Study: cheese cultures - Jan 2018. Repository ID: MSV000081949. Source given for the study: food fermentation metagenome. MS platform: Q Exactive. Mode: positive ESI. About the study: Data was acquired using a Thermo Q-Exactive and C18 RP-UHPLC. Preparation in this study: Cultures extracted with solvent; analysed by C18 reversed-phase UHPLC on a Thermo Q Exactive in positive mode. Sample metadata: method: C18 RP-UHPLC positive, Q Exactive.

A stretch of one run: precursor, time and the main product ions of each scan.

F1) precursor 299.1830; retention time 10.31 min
56.019/17
71.091/23
90.977/128
120.981/23
162.998/118
253.178/36
299.183/999

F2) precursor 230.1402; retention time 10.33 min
57.068/24
118.950/67
120.965/35
136.960/55
148.087/223
165.963/141
172.088/48
187.957/30
189.115/106
211.270/32
230.142/999

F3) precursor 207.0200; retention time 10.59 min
58.065/10
71.982/11
83.060/13
84.946/15
115.964/999
116.972/38
124.087/17
133.974/335
138.979/16
142.975/14
148.086/19
156.991/128
165.113/50
165.991/71
166.097/21
184.001/119
207.018/20

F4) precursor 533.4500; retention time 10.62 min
53.942/47
64.978/100
90.977/67
206.031/64
370.661/61
410.435/63
533.453/999

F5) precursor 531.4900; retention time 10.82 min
50.925/21
64.978/35
73.029/28
90.977/263
158.964/106
478.668/32
512.440/37
531.486/999

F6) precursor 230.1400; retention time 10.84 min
92.976/34
113.136/39
118.949/89
119.957/47
124.143/35
136.960/68
148.087/199
149.070/59
151.865/34
165.963/81
172.087/60
230.142/999

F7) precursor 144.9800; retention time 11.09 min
62.929/172
80.939/11
103.955/117
121.966/999
122.970/16
144.982/129

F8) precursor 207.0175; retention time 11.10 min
83.060/12
84.946/13
98.961/12
115.964/999
116.973/38
124.087/17
133.975/329
138.980/13
142.975/13
148.087/18
156.991/104
165.113/47
165.991/67
166.097/19
184.001/122
207.017/21

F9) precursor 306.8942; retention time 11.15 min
77.959/44
85.008/41
90.977/999
167.994/217
170.031/381
285.009/55

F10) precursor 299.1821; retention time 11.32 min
64.978/18
73.053/17
85.951/18
90.977/26
132.090/17
162.998/103
253.176/85
255.134/21
299.182/999

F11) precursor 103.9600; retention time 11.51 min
59.061/999
62.929/217
75.100/712

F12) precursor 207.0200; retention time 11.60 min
71.982/10
84.946/11
115.964/999
116.973/39
124.087/13
133.975/316
138.980/18
142.975/12
148.087/13
156.991/91
165.114/36
165.991/55
166.097/15
184.002/110
207.017/20

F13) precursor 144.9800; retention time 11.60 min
62.929/175
80.939/10
103.955/126
121.966/999
122.970/14
144.982/127

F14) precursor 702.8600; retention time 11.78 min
90.977/619
158.964/632
226.951/999
227.956/26
294.939/61
362.927/89

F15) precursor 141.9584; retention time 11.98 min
56.965/86
58.961/18
60.958/24
61.008/23
70.013/268
79.018/999
88.023/325
102.034/21
118.967/58
120.023/16

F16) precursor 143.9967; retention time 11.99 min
56.965/121
60.958/20
61.008/22
62.929/19
70.013/264
79.018/999
80.016/15
81.014/29
84.960/73
88.023/285
91.028/20
97.008/12
102.034/22
102.970/15
103.955/19
120.023/22
121.966/137
122.019/123

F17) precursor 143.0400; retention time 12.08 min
56.965/100
60.958/31
61.008/17
70.013/248
78.997/12
79.018/999
84.960/80
88.023/363
91.028/14
97.008/40
102.013/20
102.034/18
102.970/16
120.023/202
143.039/13

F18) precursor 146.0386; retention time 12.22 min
55.935/132
64.928/150
64.955/33
70.958/57
72.937/35
78.997/35
87.944/55
88.952/66
88.968/159
90.948/28
97.008/166
105.954/142
120.024/74
122.019/144
123.023/71
123.964/999
124.015/444
124.968/17
128.951/702
128.971/54
130.008/63
142.025/51

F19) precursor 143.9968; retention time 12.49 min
56.965/36
60.987/16
70.013/21
71.952/11
78.997/35
79.018/146
84.960/999
88.023/77
97.008/133
102.013/37
102.970/196
104.008/16
120.023/501
120.981/77
121.027/23
121.966/75
122.019/702
125.986/14
126.955/20
143.997/17
